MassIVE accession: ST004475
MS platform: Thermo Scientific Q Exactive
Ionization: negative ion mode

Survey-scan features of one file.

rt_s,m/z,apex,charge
1021,299.259,3.0e4,-
1021,257.140,2.9e4,-
1022,115.004,3.1e4,-
1023,156.998,2.4e5,-
1023,96.939,8.1e4,-
1023,154.940,7.8e4,-
1023,94.951,5.6e4,-
1023,173.957,4.2e4,-
1024,140.963,1.1e5,-
1026,165.078,4.8e4,-
1026,116.973,3.8e4,-
1027,95.010,5.1e4,-
1028,136.892,3.3e4,-
1029,271.228,5.4e4,-
1030,98.025,2.7e5,-
1030,130.061,1.6e5,-
1030,120.988,1.4e5,-
1030,124.052,1.3e5,-
1030,92.035,1.2e5,-
1030,140.963,1.1e5,-
1030,123.036,9.9e4,-
1030,116.036,9.5e4,-
1030,96.939,8.0e4,-
1030,121.074,7.5e4,-
1030,164.072,6.2e4,-
1030,130.051,6.0e4,-
1030,118.051,4.9e4,-
1030,98.967,4.3e4,-
1030,105.019,3.5e4,-
1030,191.113,3.3e4,-
1030,88.998,3.2e4,-
1030,172.098,3.2e4,-
1033,94.951,5.3e4,-
1034,96.960,2.1e5,-
1036,76.970,1.5e5,-
1036,141.070,1.1e5,-
1036,135.045,8.3e4,-
1036,97.000,8.1e4,-
1036,95.010,5.6e4,-
1036,173.957,5.0e4,-
1036,115.004,3.0e4,-
1039,135.051,9.1e4,-
1041,140.964,1.1e5,-
1041,97.000,7.2e4,-
1042,141.070,1.1e5,-
1042,119.077,6.1e4,-
1043,155.064,7.7e4,-
1043,154.941,7.0e4,-
1045,141.071,1.0e5,-
1046,119.077,3.4e4,-
1047,140.963,1.1e5,-
1047,96.939,7.5e4,-
1048,118.994,6.0e4,-
1049,173.957,5.6e4,-
1049,130.061,1.6e5,-
1049,151.061,1.4e5,-
1049,97.041,1.1e5,-
1049,165.078,8.3e4,-
1049,155.063,8.1e4,-
1049,111.057,8.0e4,-
1049,346.260,7.3e4,-
1049,138.067,7.2e4,-
1049,151.051,7.0e4,-
1049,132.057,6.6e4,-
1049,165.067,6.1e4,-
1049,221.067,5.6e4,-
1049,391.021,4.9e4,-
1049,141.067,4.3e4,-
1049,197.093,4.1e4,-
1049,168.078,3.6e4,-
1049,196.073,3.3e4,-
1049,115.051,3.2e4,-
1049,167.083,3.2e4,-
1049,150.067,3.1e4,-
1049,147.067,3.1e4,-
1049,112.051,3.0e4,-
1050,96.939,7.0e4,-
1051,138.971,4.7e4,-
1051,278.000,4.5e4,-
1051,98.974,4.2e4,-
1052,118.994,8.4e4,-
1053,96.939,7.6e4,-
1054,98.974,4.4e4,-
1055,92.035,5.1e4,-
1057,173.957,5.7e4,-
1057,313.931,4.0e4,-
1058,97.000,6.5e4,-
1059,195.906,1.5e5,-
1059,237.950,3.2e4,-
1060,96.939,6.4e4,-
1060,192.911,5.8e4,-
1060,173.957,5.5e4,1
1060,154.941,8.5e4,-
1061,272.883,6.2e4,-
1061,95.976,4.5e4,-
1062,391.021,4.8e4,-
1063,269.212,1.0e5,-
1063,236.953,9.1e4,-
1063,157.006,8.7e4,-
1063,271.228,5.9e4,-
1063,224.166,5.5e4,-
1063,161.063,3.2e4,-
1064,140.964,9.5e4,-
1064,94.951,5.8e4,-
1066,94.951,6.8e4,-
1067,141.071,8.8e4,-
1067,227.005,4.3e4,-
1067,157.976,3.8e4,-
1067,166.984,1.8e5,-
1067,174.955,5.0e4,-
1069,154.940,9.3e4,-
1071,76.970,1.9e5,-
1071,136.991,1.3e5,-
1072,232.979,1.1e5,-
1072,141.070,8.1e4,-
1072,154.941,7.2e4,-
1072,156.998,3.0e5,-
1072,459.327,1.7e5,1
1072,155.063,9.3e4,-
1072,141.071,7.9e4,-
1072,519.348,7.0e4,1
1074,157.006,1.1e5,-
1074,522.322,4.3e4,1
1075,140.963,8.1e4,-
1075,118.993,6.6e4,-
1075,92.035,6.3e4,-
1075,123.036,4.3e4,-
1076,173.957,7.7e4,1
1076,94.951,7.8e4,-
1076,336.899,3.7e4,-
1077,154.948,2.3e5,-
1078,156.005,1.8e5,-
1079,196.994,8.2e4,-
1079,95.010,7.5e4,-
1080,95.980,2.6e5,-
1081,96.977,1.8e5,-
1081,76.970,2.1e5,-
1084,96.985,4.3e4,-
1086,430.390,2.0e5,1
1086,155.064,8.9e4,-
1086,95.011,6.9e4,-
1088,154.939,7.8e4,-
1088,402.359,7.0e4,-
1088,94.951,6.3e4,-
1088,173.957,5.6e4,-
1088,141.071,7.1e4,-
1091,154.940,7.9e4,-
1091,140.963,7.0e4,-
1091,83.001,3.2e4,-
1093,173.957,4.6e4,-
1096,83.049,3.1e4,-
1097,114.936,8.4e4,-
1101,154.940,7.3e4,-
1101,140.963,6.4e4,-
1104,155.063,6.1e4,-
1104,95.010,5.0e4,-
1104,94.951,5.8e4,-
1106,197.958,4.4e4,-
1106,83.049,4.1e4,-
1110,95.010,5.4e4,-
1112,141.070,4.3e4,-
1114,380.905,3.2e4,-
1115,83.001,4.1e4,-
1116,173.957,3.8e4,-
1119,276.932,1.1e5,-
1119,95.011,4.5e4,-
1120,155.064,5.7e4,-
1120,248.973,5.3e4,-
1121,154.940,6.1e4,-
1121,94.951,5.4e4,-
1122,301.932,3.1e4,-
1124,141.071,5.2e4,-
1124,83.049,3.7e4,-
1125,302.928,6.0e4,-
1125,140.963,5.8e4,-
1125,83.001,4.3e4,-
1129,155.063,5.9e4,-
1129,95.010,5.1e4,-
1134,154.940,5.7e4,-
1134,94.951,4.7e4,-
1139,140.964,4.3e4,-
1139,154.941,3.5e4,-
1139,83.001,3.1e4,-
1139,94.951,2.9e4,-
1151,140.963,7.2e4,-
1152,141.071,5.8e4,-
1152,83.001,4.2e4,-
1152,155.064,4.1e4,-
1152,94.951,3.6e4,-
1153,83.049,4.3e4,-
1155,154.941,3.1e4,-
1155,140.964,6.9e4,-
1156,83.001,4.6e4,-
1159,83.050,3.3e4,-
1164,83.049,4.6e4,-
1164,141.070,7.6e4,-
1167,154.940,4.2e4,-
1167,155.064,3.5e4,-
1168,140.964,7.5e4,-
1168,83.001,4.5e4,-
1175,83.049,3.7e4,-
1177,154.940,3.7e4,-
1184,140.963,8.6e4,-
1190,154.940,3.0e4,-
1191,140.963,8.1e4,-
1195,83.050,3.0e4,-
